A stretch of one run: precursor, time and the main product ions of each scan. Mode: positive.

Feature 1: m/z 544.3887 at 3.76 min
peakList <- data.frame(moz = c(544.3939, 395.3860, 453.4420, 396.2554, 396.3081, 453.3094, 396.3846, 395.2948, 395.2501, 453.1554, 266.1752, 337.3340, 395.2734, 453.2753, 240.1502, 396.2858, 337.3230, 453.2306, 352.3230, 435.3838, 453.3842, 413.2648),
  y = c(100.0, 97.2, 95.9, 86.1, 64.2, 62.3, 52.6, 48.2, 44.2, 43.5, 43.5, 40.1, 34.6, 31.5, 28.6, 27.1, 26.1, 25.6, 25.6, 25.1, 23.9, 22.0))

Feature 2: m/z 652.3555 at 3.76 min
peakList <- data.frame(moz = c(544.4084, 635.3225, 453.3406, 652.3521, 635.3517, 453.4517, 395.3878, 396.3885, 453.2837, 395.2955, 453.4183, 453.1911, 154.1202, 379.2315, 544.3176, 395.3358, 544.4581, 509.4010, 352.3348, 351.2234, 396.2400, 337.2216),
  y = c(100.0, 87.2, 50.8, 42.5, 30.1, 24.0, 21.7, 18.9, 18.6, 17.7, 16.0, 16.0, 15.6, 14.6, 14.0, 13.1, 12.5, 12.3, 10.9, 10.9, 10.1, 10.0))

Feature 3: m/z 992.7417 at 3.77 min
peakList <- data.frame(moz = c(992.7474, 635.3310, 652.4602, 652.3508, 396.2594, 652.3952, 652.5459, 544.4640, 544.4147, 395.3902, 453.3538, 352.2323, 378.2426, 453.4495, 523.1978, 652.4308, 544.3555, 396.3876, 579.2556, 177.1080, 975.7075, 453.2496),
  y = c(100.0, 53.9, 15.6, 12.1, 10.6, 9.0, 9.0, 8.5, 7.9, 7.0, 6.7, 5.7, 5.5, 4.9, 4.7, 4.7, 4.6, 4.6, 4.5, 4.5, 4.4, 4.1))

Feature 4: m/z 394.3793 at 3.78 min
peakList <- data.frame(moz = c(59.0627, 360.3008, 163.0746, 151.0266, 394.3772, 150.0255, 149.0216, 195.1204, 152.0289, 343.1546, 360.3628, 169.0392, 159.1160, 301.1383, 145.1022, 377.3161, 171.1185, 215.1798, 175.1443, 131.0859, 185.1312, 163.1467),
  y = c(100.0, 63.1, 43.6, 23.5, 22.2, 19.5, 17.3, 14.9, 10.9, 8.9, 6.9, 6.6, 6.2, 5.7, 4.5, 4.2, 4.2, 4.2, 4.0, 4.0, 3.9, 3.9))

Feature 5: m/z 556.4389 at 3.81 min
peakList <- data.frame(moz = c(556.4351, 403.3040, 385.2951, 537.3749, 512.4078, 554.4536, 554.3912, 371.2306, 327.1974, 521.3876, 519.3644, 539.4014, 269.1071, 512.3398, 554.2728, 554.4207, 360.3308, 512.3705, 133.0844, 251.0873, 410.2843, 495.3998),
  y = c(100.0, 89.9, 69.0, 65.1, 50.3, 24.8, 22.8, 21.5, 14.4, 11.8, 11.8, 11.5, 11.4, 11.3, 8.6, 8.4, 8.1, 8.1, 7.2, 7.0, 6.5, 5.6))

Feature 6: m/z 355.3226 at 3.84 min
peakList <- data.frame(moz = c(336.3263, 319.2996, 338.3410, 301.2896, 336.1326, 336.2017, 336.2535, 355.3266, 338.2225, 337.3372, 321.3186, 59.0610, 226.2153, 135.1151, 221.1942, 207.1750, 254.2477, 280.2648, 335.2636, 163.1469, 303.3034, 161.1360),
  y = c(100.0, 55.7, 20.0, 13.2, 8.2, 5.9, 5.1, 4.7, 4.0, 3.1, 2.3, 2.3, 2.2, 2.1, 2.0, 2.0, 1.9, 1.9, 1.9, 1.8, 1.8, 1.8))

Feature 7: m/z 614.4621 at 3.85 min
peakList <- data.frame(moz = c(614.4625, 177.0905, 336.3267, 338.3416, 355.2980, 319.3036, 415.2299, 355.2219, 336.1284, 133.0636, 467.3774, 355.1102, 301.2939, 355.3501, 338.2265, 579.5217, 439.3340, 327.1775, 279.1558, 341.1941, 612.4979, 355.2527),
  y = c(100.0, 48.7, 20.2, 11.7, 11.2, 11.0, 6.6, 5.3, 4.6, 4.2, 3.9, 3.1, 2.7, 2.6, 2.3, 2.2, 1.8, 1.7, 1.7, 1.6, 1.5, 1.5))

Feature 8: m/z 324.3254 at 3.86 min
peakList <- data.frame(moz = c(302.1456, 324.3284, 115.0760, 289.1993, 149.0264, 173.1214, 302.3148, 59.0536, 307.2107, 101.0615, 285.1500, 238.1833, 137.0979, 131.0676, 302.1156, 267.2052, 163.0752, 84.0781, 302.2935, 285.2191, 285.2453),
  y = c(100.0, 35.6, 12.2, 7.2, 4.4, 4.3, 4.2, 3.7, 3.2, 3.1, 2.7, 2.5, 2.4, 2.3, 2.1, 2.0, 1.5, 1.5, 1.4, 1.4, 1.4))

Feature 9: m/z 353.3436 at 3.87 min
peakList <- data.frame(moz = c(302.1460, 338.3399, 324.3246, 338.2170, 321.3182, 338.2316, 338.2636, 324.1587, 336.3197, 307.2065, 303.3029, 302.3070, 338.1065, 191.1263, 149.0251, 324.1776, 321.1928, 205.0827, 127.0909, 75.0991, 74.0967, 338.2921),
  y = c(100.0, 74.8, 51.8, 14.6, 9.3, 7.4, 6.5, 6.4, 6.1, 5.8, 5.8, 5.8, 5.6, 5.2, 5.2, 5.1, 5.1, 5.1, 4.8, 4.7, 4.5, 4.3))

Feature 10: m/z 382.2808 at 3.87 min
peakList <- data.frame(moz = c(302.1438, 338.3448, 324.3307, 338.2376, 321.3152, 324.2135, 353.3054, 302.3024, 336.3380, 303.3008, 319.2991, 321.2020, 382.2862, 353.2610, 256.2670, 353.3560, 336.3239, 256.2594, 59.0623, 203.1258, 149.0249, 101.0604),
  y = c(100.0, 66.9, 52.8, 20.2, 17.6, 15.1, 14.3, 13.5, 13.5, 11.1, 9.9, 8.8, 8.8, 7.0, 6.9, 6.5, 6.3, 6.0, 5.7, 4.9, 4.2, 4.1))

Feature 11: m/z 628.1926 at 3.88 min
peakList <- data.frame(moz = c(402.3230, 371.1016, 355.0721, 385.2910, 628.1959, 223.0660, 445.1175, 302.1452, 359.0281, 324.3271, 338.3422, 299.0623, 402.4042, 382.2999, 402.2428, 353.3073, 285.0069, 429.0866, 402.2144, 382.2611, 338.2192, 297.0814),
  y = c(100.0, 39.9, 28.8, 27.0, 18.9, 13.4, 11.5, 9.8, 8.3, 8.3, 6.9, 6.7, 5.5, 5.2, 4.3, 4.0, 4.0, 3.7, 3.5, 3.4, 3.2, 3.1))

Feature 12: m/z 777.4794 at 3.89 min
peakList <- data.frame(moz = c(413.2676, 301.1416, 691.4225, 777.4836, 219.1755, 648.3317, 402.3236, 524.2702, 371.1100, 179.1076, 355.0730, 628.2022, 691.4800, 217.1599, 163.1119, 468.2189, 592.2646, 385.2906, 628.4720, 628.4200, 299.0659),
  y = c(100.0, 30.1, 24.2, 17.3, 13.0, 6.5, 4.4, 3.5, 3.4, 2.8, 2.7, 2.4, 1.8, 1.7, 1.7, 1.7, 1.6, 1.4, 1.2, 1.1, 1.0))

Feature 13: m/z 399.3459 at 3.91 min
peakList <- data.frame(moz = c(301.1406, 311.2959, 88.1137, 299.1682, 199.0713, 239.2377, 59.0641, 175.0180, 276.2015, 311.2496, 299.1568, 311.2175, 311.1690, 221.1252, 294.1917, 293.2025, 338.9766, 311.1448, 111.0474, 275.2751, 245.0721, 293.2869),
  y = c(100.0, 17.7, 6.5, 4.0, 3.4, 2.8, 2.5, 2.4, 2.1, 2.1, 2.0, 1.9, 1.8, 1.8, 1.5, 1.3, 1.3, 1.2, 1.1, 1.1, 1.1, 1.1))

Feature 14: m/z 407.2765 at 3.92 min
peakList <- data.frame(moz = c(301.1411, 399.2535, 399.3077, 407.2810, 311.2928, 399.3321, 199.0730, 299.1623, 399.1606, 381.3255, 356.9897, 399.2054, 311.2457, 399.4207, 129.1028, 239.2317, 301.1781, 317.1219, 338.9667, 363.3069, 175.0151, 137.0628),
  y = c(100.0, 25.9, 16.4, 15.2, 10.6, 9.7, 7.7, 6.8, 5.6, 5.6, 4.5, 4.3, 3.8, 3.7, 3.7, 3.5, 3.2, 2.8, 2.1, 2.1, 1.9, 1.9))

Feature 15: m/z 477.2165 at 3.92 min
peakList <- data.frame(moz = c(301.1399, 435.1690, 229.0051, 407.2789, 477.2196, 183.0421, 417.1559, 399.3232, 165.0305, 311.2908, 407.3650, 399.2454, 399.2664, 379.1071, 299.1631, 147.0218, 407.2064, 361.1116, 381.3397, 407.3959, 407.3363, 372.2533),
  y = c(100.0, 83.5, 67.6, 52.1, 44.7, 29.9, 27.1, 23.0, 22.3, 18.0, 16.1, 13.5, 10.0, 9.7, 9.5, 9.4, 8.3, 7.9, 7.0, 5.9, 5.8, 5.8))

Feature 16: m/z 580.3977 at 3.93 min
peakList <- data.frame(moz = c(435.1689, 301.1424, 229.0004, 302.1432, 477.2214, 407.2785, 183.0405, 477.3620, 119.0855, 580.4040, 165.0306, 563.3615, 379.1100, 417.1544, 399.3391, 477.4049, 399.3174, 407.3227, 311.2947, 399.2462, 299.1649, 399.2815),
  y = c(100.0, 96.1, 62.6, 57.4, 56.8, 32.3, 31.1, 27.7, 23.9, 23.0, 16.8, 15.4, 14.5, 13.1, 9.0, 8.6, 8.5, 8.2, 6.9, 5.4, 4.6, 4.4))

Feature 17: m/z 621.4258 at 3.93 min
peakList <- data.frame(moz = c(301.1428, 302.1451, 435.1742, 621.4243, 477.2225, 563.3794, 580.3980, 229.0022, 580.2939, 580.4722, 477.3593, 580.5424, 407.2772, 183.0408, 379.1056, 399.3239, 477.4047, 417.1558, 477.2654, 311.3027, 413.2697, 59.0621),
  y = c(100.0, 90.9, 65.8, 46.9, 34.3, 33.7, 33.1, 29.1, 20.7, 19.4, 17.3, 16.7, 16.5, 14.7, 13.3, 13.3, 11.4, 10.3, 8.7, 8.6, 8.1, 7.7))

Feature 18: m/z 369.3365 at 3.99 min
peakList <- data.frame(moz = c(59.0629, 85.0646, 57.0722, 89.1153, 129.0965, 123.1152, 149.1291, 267.2655, 85.0741, 88.1236, 324.3280, 88.1107, 182.9588, 55.0523),
  y = c(100.0, 96.9, 59.0, 36.8, 29.6, 28.9, 23.8, 21.3, 21.0, 12.2, 11.7, 9.2, 8.8, 4.8))

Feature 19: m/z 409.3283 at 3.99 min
peakList <- data.frame(moz = c(409.3301, 149.0234, 150.0263, 392.2881, 167.0345, 369.3335, 168.0377, 369.3798, 369.2319, 391.2854, 319.3109, 280.1569, 196.1265, 121.0293, 369.1359, 195.1257, 57.0716, 369.2869, 369.3072, 262.1504, 369.1929, 324.3216),
  y = c(100.0, 62.5, 34.6, 22.7, 8.6, 6.9, 5.1, 3.1, 2.5, 2.3, 2.1, 1.9, 1.9, 1.8, 1.7, 1.6, 1.6, 1.5, 1.5, 1.4, 1.4, 1.3))

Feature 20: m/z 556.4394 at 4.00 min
peakList <- data.frame(moz = c(409.3311, 556.4418, 436.3357, 392.2888, 149.0243, 391.2819, 436.3577, 539.3935, 251.0925, 269.1018, 150.0285, 371.2371, 436.3968, 133.0853, 167.0311, 418.3302, 409.2809, 225.1098, 223.0964, 371.2180, 419.3894, 395.1396),
  y = c(100.0, 47.1, 21.3, 17.9, 15.0, 11.2, 8.6, 7.5, 6.1, 5.5, 5.2, 5.2, 4.7, 4.5, 4.0, 3.9, 3.8, 3.5, 3.3, 3.1, 3.1, 3.0))

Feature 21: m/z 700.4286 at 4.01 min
peakList <- data.frame(moz = c(700.4276, 219.1739, 695.4769, 580.5383, 678.4510, 409.3240, 695.3605, 556.4383, 242.1131, 622.3947, 482.2636, 436.3498, 556.4655, 556.3574, 264.0997, 392.2878, 659.2844, 203.1479, 404.2103, 460.2748, 556.4020, 678.5162),
  y = c(100.0, 75.3, 48.3, 27.0, 26.4, 9.7, 8.9, 5.6, 5.3, 5.1, 3.7, 3.6, 3.3, 2.9, 2.8, 2.2, 2.0, 2.0, 1.8, 1.8, 1.7, 1.5))

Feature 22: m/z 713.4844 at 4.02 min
peakList <- data.frame(moz = c(700.4246, 219.1738, 695.4672, 713.4877, 678.4535, 580.5427, 700.5219, 482.2649, 528.2641, 409.3290, 659.2935, 695.5288, 556.4277, 472.2060, 163.1108, 264.0984, 695.3792, 602.5162, 242.1142, 556.4615, 622.3644, 695.3539),
  y = c(100.0, 17.9, 16.8, 11.0, 9.7, 9.1, 8.1, 4.9, 4.2, 3.5, 3.2, 3.1, 2.4, 2.3, 2.1, 1.9, 1.4, 1.3, 1.3, 1.3, 1.2, 1.2))

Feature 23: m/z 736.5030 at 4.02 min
peakList <- data.frame(moz = c(700.4299, 736.5034, 713.4914, 695.4754, 219.1748, 580.5443, 678.4569, 695.3796, 59.0630, 482.2599, 700.5457, 528.2736, 622.3936, 472.2115, 416.1476, 163.1112, 413.2728, 734.1686, 678.4200, 713.5586, 409.3358, 391.2863),
  y = c(100.0, 46.0, 31.2, 23.7, 18.1, 10.6, 9.5, 7.8, 7.8, 7.2, 6.8, 5.8, 5.0, 5.0, 3.6, 3.5, 3.1, 2.7, 2.5, 2.5, 2.4, 2.4))

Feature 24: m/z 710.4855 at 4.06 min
peakList <- data.frame(moz = c(324.3270, 710.4834, 324.2343, 324.2020, 59.0625, 307.2096, 289.2002, 279.1683, 693.3654, 324.1633, 307.3006, 149.0228, 307.1760, 199.0728, 577.5273, 205.0874, 271.1935, 173.1161, 693.4142, 324.1353, 324.2678, 203.1246),
  y = c(100.0, 38.7, 10.6, 7.4, 6.8, 5.8, 3.8, 2.8, 2.7, 2.0, 1.8, 1.8, 1.6, 1.6, 1.6, 1.5, 1.5, 1.5, 1.5, 1.3, 1.2, 1.2))

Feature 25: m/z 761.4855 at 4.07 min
peakList <- data.frame(moz = c(761.4855, 219.1744, 744.4587, 179.1064, 688.3953, 710.4881, 632.3329, 203.1421),
  y = c(100.0, 77.7, 10.4, 4.0, 3.7, 1.6, 1.3, 0.9))

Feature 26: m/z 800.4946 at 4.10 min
peakList <- data.frame(moz = c(782.4139, 766.4365, 800.4957, 392.2878, 391.2817, 393.2906, 59.0623, 782.5637, 149.0233),
  y = c(100.0, 27.4, 16.6, 4.7, 2.9, 2.6, 1.6, 1.5, 1.4))

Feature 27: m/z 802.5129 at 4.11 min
peakList <- data.frame(moz = c(802.5113, 782.4141, 800.4966, 59.0629, 766.4415, 392.2888, 391.2866, 393.2939, 800.6214, 799.9562, 800.5865),
  y = c(100.0, 28.4, 13.6, 6.4, 6.4, 2.3, 1.4, 1.2, 1.0, 0.7, 0.7))

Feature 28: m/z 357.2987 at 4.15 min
peakList <- data.frame(moz = c(357.3036, 340.3428, 143.0718, 325.2741, 161.0817, 343.2836, 340.2610, 59.0628, 322.3139, 311.1856, 339.2888, 305.3120, 129.0545, 135.1185, 322.3239, 203.1438, 292.9900, 209.0839, 256.1714, 339.3241, 111.0460, 339.3466),
  y = c(100.0, 46.4, 14.5, 12.6, 7.4, 6.1, 5.1, 4.5, 4.4, 4.3, 3.4, 3.2, 3.1, 3.1, 3.0, 2.9, 2.8, 2.7, 2.6, 2.5, 2.4, 2.3))

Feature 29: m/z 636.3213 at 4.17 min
peakList <- data.frame(moz = c(371.3142, 619.2906, 259.1922, 388.3454, 241.1806, 589.2927, 147.0660, 458.4389, 371.1862, 458.3582, 458.3976, 441.3775, 354.3443, 388.2503, 326.0716, 117.0098, 361.1611, 311.2964, 441.4160, 417.2070, 388.2089, 377.3094),
  y = c(100.0, 98.3, 23.2, 14.0, 10.9, 5.2, 4.9, 4.0, 3.9, 3.5, 3.4, 3.1, 2.5, 1.8, 1.6, 1.4, 1.4, 1.3, 1.2, 1.2, 1.2, 1.2))

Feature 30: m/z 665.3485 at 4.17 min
peakList <- data.frame(moz = c(619.2971, 371.3175, 665.3507, 636.3229, 259.1901, 237.1638, 133.0646, 119.0862, 589.3021, 458.4235, 388.3454, 589.2795, 241.1794, 411.1756, 279.1178, 636.4544, 563.2429, 545.2473, 636.4156, 441.4139, 636.4960, 507.1608),
  y = c(100.0, 54.8, 19.5, 13.1, 10.8, 10.4, 10.2, 9.3, 5.8, 5.8, 5.4, 4.9, 3.4, 3.2, 2.9, 2.6, 2.6, 2.6, 2.5, 2.0, 1.6, 1.5))

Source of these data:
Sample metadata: run type: pooled QC
Data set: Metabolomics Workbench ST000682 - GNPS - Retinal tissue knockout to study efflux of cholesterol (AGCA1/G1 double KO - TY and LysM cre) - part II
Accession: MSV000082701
